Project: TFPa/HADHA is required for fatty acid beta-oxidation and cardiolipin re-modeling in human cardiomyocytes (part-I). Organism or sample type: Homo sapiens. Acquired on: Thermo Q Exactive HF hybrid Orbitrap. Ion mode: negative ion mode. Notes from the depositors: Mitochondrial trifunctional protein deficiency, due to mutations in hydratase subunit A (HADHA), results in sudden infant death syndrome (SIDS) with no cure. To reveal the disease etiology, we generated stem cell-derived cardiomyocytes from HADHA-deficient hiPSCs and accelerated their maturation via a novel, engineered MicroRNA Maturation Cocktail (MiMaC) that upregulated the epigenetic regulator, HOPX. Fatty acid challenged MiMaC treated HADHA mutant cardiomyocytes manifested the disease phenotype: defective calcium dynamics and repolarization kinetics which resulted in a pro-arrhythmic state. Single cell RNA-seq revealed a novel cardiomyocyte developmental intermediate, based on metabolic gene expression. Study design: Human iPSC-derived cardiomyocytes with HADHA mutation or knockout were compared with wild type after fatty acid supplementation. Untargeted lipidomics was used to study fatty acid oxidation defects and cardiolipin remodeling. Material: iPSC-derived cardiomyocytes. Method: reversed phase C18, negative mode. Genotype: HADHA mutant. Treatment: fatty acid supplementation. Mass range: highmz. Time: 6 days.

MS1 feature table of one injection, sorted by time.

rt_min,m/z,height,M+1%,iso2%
6.40,1267.1046,1.8e5,85,39
6.43,1406.0972,1.4e5,90,40
6.44,1432.1127,3.9e5,89,42
6.44,1454.0944,2.7e5,90,51
6.46,1483.1230,1.7e5,-,-
6.48,1458.1284,1.5e6,91,45
6.48,1480.1095,7.7e5,91,51
6.48,1484.1411,2.8e5,83,44
6.48,1506.1236,1.3e5,92,98
6.49,1526.1539,1.4e6,97,49
6.49,1548.1351,6.3e5,95,52
6.49,1616.1615,1.9e5,106,59
6.49,1557.2478,1.4e5,-,-
6.50,1594.1786,4.3e5,97,53
6.52,1542.2408,1.0e6,52,-
6.52,1691.2647,1.5e5,105,-
6.52,1623.2398,1.4e5,129,-
6.53,1541.2374,1.1e6,-,-
6.53,1609.2633,1.3e6,103,56
6.53,1544.2488,2.2e5,33,9
6.53,1517.2371,1.8e5,86,41
6.54,1684.3684,1.4e6,107,65
6.54,1670.3527,7.8e5,107,64
6.54,1752.3554,2.4e5,112,69
6.54,1766.3713,1.8e5,111,71
6.54,1583.2493,1.5e5,102,56
6.58,1658.3538,9.0e5,104,67
6.58,1644.3385,5.0e5,105,57
6.58,1567.2525,3.1e5,96,53
6.58,1726.3412,1.8e5,109,65
6.58,1740.3540,1.4e5,101,-
6.59,1632.3388,2.4e5,106,87
6.59,1635.3169,1.9e5,82,48
6.59,1618.3244,1.3e5,100,52
6.80,1554.1860,1.5e5,96,-
6.80,1562.1907,7.9e5,103,51
6.80,1584.1715,5.5e5,101,54
6.81,1590.2673,3.3e5,104,61
6.83,1565.2519,1.8e5,58,29
6.83,1400.8647,1.7e5,73,34
